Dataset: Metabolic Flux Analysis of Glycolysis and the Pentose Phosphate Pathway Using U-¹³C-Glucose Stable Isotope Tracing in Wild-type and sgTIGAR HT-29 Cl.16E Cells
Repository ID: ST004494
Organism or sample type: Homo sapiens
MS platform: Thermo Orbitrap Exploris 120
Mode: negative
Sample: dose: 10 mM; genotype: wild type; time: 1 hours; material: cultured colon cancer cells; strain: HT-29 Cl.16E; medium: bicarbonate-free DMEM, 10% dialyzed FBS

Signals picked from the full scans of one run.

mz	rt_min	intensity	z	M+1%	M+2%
155.9111	3.62	2.9e6	-	-	-
167.8344	3.62	2.9e6	-	-	-
166.8350	3.62	2.0e6	-	-	-
89.0244	3.63	7.9e6	-	-	-
134.8947	3.63	1.5e7	-	-	-
134.8947	3.64	2.0e7	-	-	-
136.8917	3.64	6.2e6	-	-	-
92.0345	3.64	2.6e6	-	-	-
155.9112	3.64	2.2e6	-	-	-
135.8948	3.64	2.1e6	1	6	30
323.1071	3.64	2.0e6	1	21	-
182.9301	3.64	5.1e6	1	12	43
197.8079	3.64	2.5e6	1	12	61
209.9490	3.65	7.0e6	1	12	13
128.0354	3.65	1.2e7	-	-	-
373.1254	3.65	7.7e6	-	-	-
146.0459	3.65	6.0e6	1	6	3
379.1455	3.65	5.9e6	-	-	-
116.0353	3.65	2.7e6	-	-	-
367.1053	3.65	2.6e6	-	-	-
372.1289	3.65	2.1e6	-	-	-
185.0762	3.66	2.0e6	-	-	-
89.0244	3.66	9.8e6	1	4	-
92.0345	3.66	4.8e6	-	-	-
156.9908	3.67	1.6e7	-	-	-
141.0169	3.67	5.1e6	-	-	-
128.0354	3.68	8.1e6	-	-	-
92.0345	3.69	4.5e6	-	-	-
156.9909	3.69	4.1e7	1	5	5
132.9464	3.69	3.2e6	-	-	-
118.0412	3.69	2.0e6	-	-	-
118.0412	3.71	2.0e6	-	-	-
156.9908	3.71	5.7e7	1	5	-
74.0240	3.71	2.4e6	-	-	-
132.9464	3.72	4.0e6	-	-	-
141.0170	3.73	5.0e6	-	-	-
156.9909	3.74	6.6e7	1	4	7
352.9448	3.74	3.0e7	1	9	21
450.9218	3.74	1.8e7	1	13	29
254.9679	3.74	1.3e7	1	7	15
646.8758	3.74	9.4e6	1	14	43
548.8989	3.74	9.3e6	1	15	35
744.8529	3.74	4.9e6	1	19	53
842.8298	3.74	3.0e6	1	22	57
328.9005	3.74	2.9e6	1	7	42
92.0345	3.76	3.8e6	-	-	-
89.0244	3.77	4.8e6	-	-	-
156.9909	3.80	5.6e7	1	5	8
336.9710	3.81	3.8e6	-	-	-
434.9479	3.81	2.7e6	-	-	-
238.9939	3.81	2.1e6	-	-	-
746.8510	3.82	2.3e6	-	-	-
158.9890	3.83	4.1e6	-	-	-
89.0244	3.84	2.7e6	-	-	-
152.9959	3.86	4.3e6	1	4	1
141.0170	3.87	9.4e6	-	-	-
89.0244	3.88	3.2e6	-	-	-
89.0244	4.01	2.2e6	-	-	-
130.0510	4.04	3.1e7	1	6	1
135.0299	4.04	9.2e6	-	-	-
130.0510	4.05	4.1e7	1	5	1
215.0286	4.05	5.9e6	1	5	1
128.0354	4.05	4.6e6	-	-	-
299.0651	4.05	2.7e6	1	11	8
283.0911	4.05	7.9e6	1	11	1
135.0299	4.06	1.5e7	-	-	-
212.0540	4.06	2.1e6	1	12	1
131.0543	4.06	2.1e6	-	-	-
75.0088	4.07	2.5e6	-	-	-
124.0075	4.09	7.8e6	-	-	-
124.0073	4.10	1.4e7	-	-	-
167.0211	4.10	3.2e6	1	5	-
88.0404	4.10	5.0e6	-	-	-
75.0088	4.10	2.9e6	-	-	-
135.0299	4.11	2.4e7	1	4	1
89.0244	4.11	2.4e6	-	-	-
286.9780	4.11	2.4e6	1	4	-
208.9850	4.12	7.8e6	1	2	-
282.0266	4.12	5.2e6	-	-	-
271.0041	4.12	5.7e7	1	4	9
277.0589	4.12	2.8e7	1	5	4
88.0404	4.12	1.5e7	1	4	2
238.0472	4.12	7.7e6	-	-	-
283.1137	4.12	5.0e6	-	-	-
235.0371	4.12	3.8e6	-	-	-
265.0477	4.12	3.1e6	-	-	-
244.1020	4.12	2.7e6	-	-	-
141.0169	4.13	1.2e8	-	-	-
206.0105	4.13	2.7e7	1	5	5
91.0505	4.13	9.0e6	-	-	-
79.9573	4.13	3.9e6	-	-	-
441.0650	4.13	2.2e6	-	-	-
124.0074	4.13	9.8e7	1	3	7
370.0166	4.13	1.6e7	1	11	-
212.0653	4.13	1.4e7	1	6	-
130.0622	4.13	1.2e7	1	5	-
288.0135	4.13	7.4e6	-	-	-
419.0628	4.13	5.0e6	-	-	-
170.0435	4.13	4.0e6	-	-	-
337.0598	4.13	3.6e6	-	-	-
